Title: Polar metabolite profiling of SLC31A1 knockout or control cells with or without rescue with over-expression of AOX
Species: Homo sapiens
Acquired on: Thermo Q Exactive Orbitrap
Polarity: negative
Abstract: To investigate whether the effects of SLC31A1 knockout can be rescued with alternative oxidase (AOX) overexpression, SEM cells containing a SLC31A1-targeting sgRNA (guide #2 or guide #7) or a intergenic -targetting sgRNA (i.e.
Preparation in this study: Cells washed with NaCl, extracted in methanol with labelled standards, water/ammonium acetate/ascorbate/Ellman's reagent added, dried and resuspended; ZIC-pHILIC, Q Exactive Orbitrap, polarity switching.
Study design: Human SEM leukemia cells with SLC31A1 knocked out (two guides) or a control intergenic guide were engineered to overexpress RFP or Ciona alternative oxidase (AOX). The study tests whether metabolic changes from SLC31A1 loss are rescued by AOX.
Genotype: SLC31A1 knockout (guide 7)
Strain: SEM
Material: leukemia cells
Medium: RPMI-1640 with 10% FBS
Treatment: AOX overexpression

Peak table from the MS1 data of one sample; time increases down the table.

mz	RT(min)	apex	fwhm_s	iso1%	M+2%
348.057	8.16	1.1e5	16	-	-
359.043	8.16	9.9e4	4	-	-
349.059	8.16	9.8e4	28	-	-
266.999	8.16	9.2e4	4	-	-
290.070	8.16	8.5e4	6	-	-
320.966	8.16	8.3e4	15	-	-
144.969	8.19	1.5e6	11	-	-
174.041	8.19	1.3e6	27	-	-
134.988	8.19	3.8e5	6	-	-
145.030	8.19	2.7e5	8	-	-
158.994	8.19	2.7e5	12	-	-
407.063	8.19	2.0e5	5	-	-
222.992	8.19	2.0e5	7	-	-
365.073	8.19	1.7e5	7	-	-
291.052	8.19	1.4e5	6	-	-
276.987	8.19	1.3e5	7	-	-
350.042	8.19	1.3e5	8	-	-
382.983	8.19	1.2e5	5	-	-
586.994	8.19	1.2e5	5	-	-
283.045	8.19	1.1e5	12	-	-
280.984	8.19	1.1e5	5	-	-
433.062	8.19	1.1e5	6	-	-
244.986	8.19	1.0e5	6	-	-
247.995	8.19	9.8e4	5	-	-
304.038	8.19	9.6e4	15	-	-
562.956	8.19	9.6e4	5	-	-
291.993	8.19	8.8e4	3	-	-
362.993	8.19	8.6e4	5	-	-
382.064	8.19	8.1e4	5	-	-
305.052	8.21	9.1e5	18	-	-
249.062	8.21	5.9e5	18	-	-
112.988	8.21	4.5e5	5	-	-
217.036	8.21	4.4e5	24	-	-
664.120	8.21	2.5e5	9	14	-
515.089	8.21	1.7e5	15	-	-
230.067	8.21	1.7e5	5	-	-
367.089	8.21	1.4e5	5	-	-
374.082	8.21	1.1e5	23	-	-
273.062	8.21	9.7e4	5	-	-
292.087	8.21	9.6e4	5	-	-
242.177	8.21	9.4e4	5	-	-
241.218	8.21	8.5e4	5	-	-
487.096	8.21	7.9e4	30	-	-
434.067	8.21	7.6e4	5	-	-
318.053	8.21	7.4e4	5	-	-
267.072	8.23	1.9e5	17	-	-
139.985	8.24	1.4e6	17	-	-
279.072	8.24	2.2e5	9	-	-
187.024	8.24	2.1e5	28	-	-
144.002	8.24	2.1e5	15	-	-
163.081	8.24	1.8e5	15	-	-
88.012	8.24	1.7e5	17	-	-
447.060	8.24	1.2e5	7	-	-
366.075	8.24	1.2e5	8	-	-
363.075	8.24	1.1e5	5	-	-
379.979	8.24	1.1e5	5	-	-
151.004	8.26	1.1e6	15	-	-
353.054	8.26	4.1e5	27	-	-
134.988	8.26	4.0e5	11	-	-
148.994	8.26	3.4e5	46	-	-
183.007	8.26	2.3e5	11	-	-
123.009	8.26	2.3e5	15	-	-
307.031	8.26	1.9e5	11	-	-
423.079	8.26	1.7e5	15	11	-
325.042	8.26	1.7e5	5	-	-
226.018	8.26	1.7e5	15	-	-
142.015	8.26	1.6e5	9	-	-
118.030	8.26	1.3e5	6	-	-
241.036	8.26	1.0e5	11	-	-
353.008	8.26	9.3e4	8	-	-
225.041	8.26	8.8e4	8	-	-
145.023	8.29	7.3e5	8	-	-
144.995	8.29	3.3e5	6	-	-
145.001	8.29	3.0e5	8	-	-
349.040	8.29	2.8e5	8	-	-
74.025	8.29	2.5e5	24	-	-
153.019	8.29	1.9e5	14	-	-
86.001	8.29	1.8e5	5	-	-
149.046	8.29	1.8e5	15	-	-
228.000	8.29	1.4e5	5	-	-
228.010	8.29	1.3e5	14	-	-
100.012	8.29	1.2e5	6	-	-
403.070	8.29	1.1e5	5	-	-
247.027	8.29	7.8e4	5	-	-
361.059	8.29	7.5e4	5	-	-
599.111	8.29	7.2e4	3	-	-
419.065	8.31	7.5e4	5	-	-
145.022	8.31	7.3e5	16	-	-
135.024	8.31	7.0e5	11	-	-
253.057	8.31	3.3e5	12	-	-
264.073	8.31	2.3e5	22	5	-
166.999	8.31	1.7e5	18	-	-
183.000	8.31	1.5e5	8	-	-
563.951	8.31	1.4e5	21	-	-
227.202	8.31	1.2e5	8	-	-
303.050	8.31	1.2e5	6	-	-
297.048	8.31	9.8e4	9	-	-
276.073	8.31	9.2e4	11	-	-
291.008	8.31	8.4e4	8	-	-
290.088	8.31	8.3e4	11	-	-
477.069	8.31	8.2e4	22	-	-
330.062	8.31	7.7e4	11	-	-
389.054	8.31	7.5e4	6	-	-
491.103	8.31	7.4e4	5	-	-
245.078	8.31	7.2e4	6	-	-
244.986	8.31	7.1e4	5	-	-
260.993	8.33	1.9e5	6	-	-
276.988	8.33	1.6e5	6	-	-
350.977	8.33	1.4e5	6	-	-
426.938	8.33	9.8e4	6	-	-
467.083	8.33	8.2e4	21	-	-
586.994	8.33	7.6e4	6	-	-
145.009	8.34	1.4e6	13	-	-
135.072	8.34	3.2e5	14	-	-
155.035	8.34	2.6e5	17	-	-
114.056	8.34	2.0e5	9	-	-
320.063	8.34	1.8e5	24	-	-
369.013	8.34	1.6e5	17	-	-
421.079	8.34	9.8e4	11	-	-
345.047	8.34	7.8e4	5	-	-
390.104	8.34	7.3e4	6	-	-
112.988	8.36	6.0e5	9	-	-
371.020	8.36	4.2e5	15	18	-
201.052	8.36	4.1e5	14	-	-
122.025	8.36	3.8e5	34	-	-
234.062	8.36	2.3e5	26	-	-
164.989	8.36	2.2e5	15	-	-
162.041	8.36	2.0e5	14	-	-
108.004	8.36	2.0e5	27	-	-
309.083	8.36	1.5e5	9	-	-
459.100	8.36	1.3e5	11	-	-
96.978	8.36	1.2e5	6	-	-
361.041	8.36	1.1e5	11	-	-
242.177	8.36	9.2e4	6	-	-
237.062	8.39	9.8e5	28	11	-
72.993	8.39	2.5e5	11	-	-
279.072	8.39	2.4e5	12	-	-
233.067	8.39	2.2e5	15	-	-
116.035	8.39	2.1e5	25	-	-
207.051	8.39	2.1e5	18	-	-
593.101	8.39	2.0e5	11	26	-
143.035	8.39	2.0e5	25	-	-
153.031	8.39	1.7e5	11	-	-
144.030	8.39	1.5e5	6	-	-
165.997	8.39	1.4e5	8	-	-
269.031	8.39	1.3e5	8	-	-
162.013	8.39	1.3e5	8	-	-
185.010	8.39	1.3e5	9	-	-
115.076	8.39	1.3e5	15	-	-
198.986	8.39	1.0e5	8	-	-
84.009	8.39	9.3e4	8	-	-
408.086	8.39	9.2e4	15	-	-
356.056	8.39	8.7e4	8	-	-
321.028	8.39	8.4e4	5	-	-
336.064	8.41	1.2e6	16	-	-
168.013	8.41	1.1e6	15	-	-
135.036	8.41	5.2e5	12	-	-
145.063	8.41	4.5e5	6	-	-
231.063	8.41	4.4e5	12	-	-
125.024	8.41	4.1e5	33	-	-
308.098	8.41	3.8e5	15	29	-
215.056	8.41	2.3e5	24	-	-
381.982	8.41	1.9e5	4	-	-
303.466	8.41	1.9e5	5	-	-
402.014	8.41	1.7e5	9	-	-
343.034	8.41	1.7e5	10	-	-
161.036	8.41	1.6e5	8	-	-
277.037	8.41	1.1e5	3	-	-
305.033	8.41	8.8e4	3	-	-
325.999	8.41	8.7e4	5	-	-
236.050	8.41	8.6e4	8	-	-
431.065	8.41	7.7e4	16	-	-
352.016	8.41	7.6e4	12	-	-
255.992	8.43	2.9e5	12	-	-
121.030	8.44	5.3e5	42	-	-
276.988	8.44	3.8e5	4	-	-
260.993	8.44	3.3e5	3	-	-
380.065	8.44	3.2e5	4	-	-
164.983	8.44	3.1e5	8	-	-
350.976	8.44	2.3e5	4	-	-
426.938	8.44	2.2e5	4	-	-
166.054	8.44	2.0e5	6	-	-
118.030	8.44	1.7e5	7	-	-
115.040	8.44	1.7e5	13	-	-
586.993	8.44	1.5e5	6	-	-
411.099	8.44	1.5e5	24	-	-
291.053	8.44	1.3e5	4	-	-
274.057	8.44	1.3e5	4	-	-
293.069	8.44	1.2e5	11	-	-
275.014	8.44	1.0e5	14	-	-
293.176	8.44	9.1e4	6	-	-
101.005	8.44	9.0e4	15	-	-
443.105	8.44	8.5e4	3	-	-
344.979	8.44	8.2e4	6	-	-
497.096	8.44	7.9e4	10	-	-
333.027	8.44	7.8e4	6	-	-
323.009	8.44	7.6e4	3	-	-
353.019	8.44	7.5e4	6	-	-
203.020	8.46	1.2e6	15	-	-
112.988	8.46	6.7e5	6	-	-
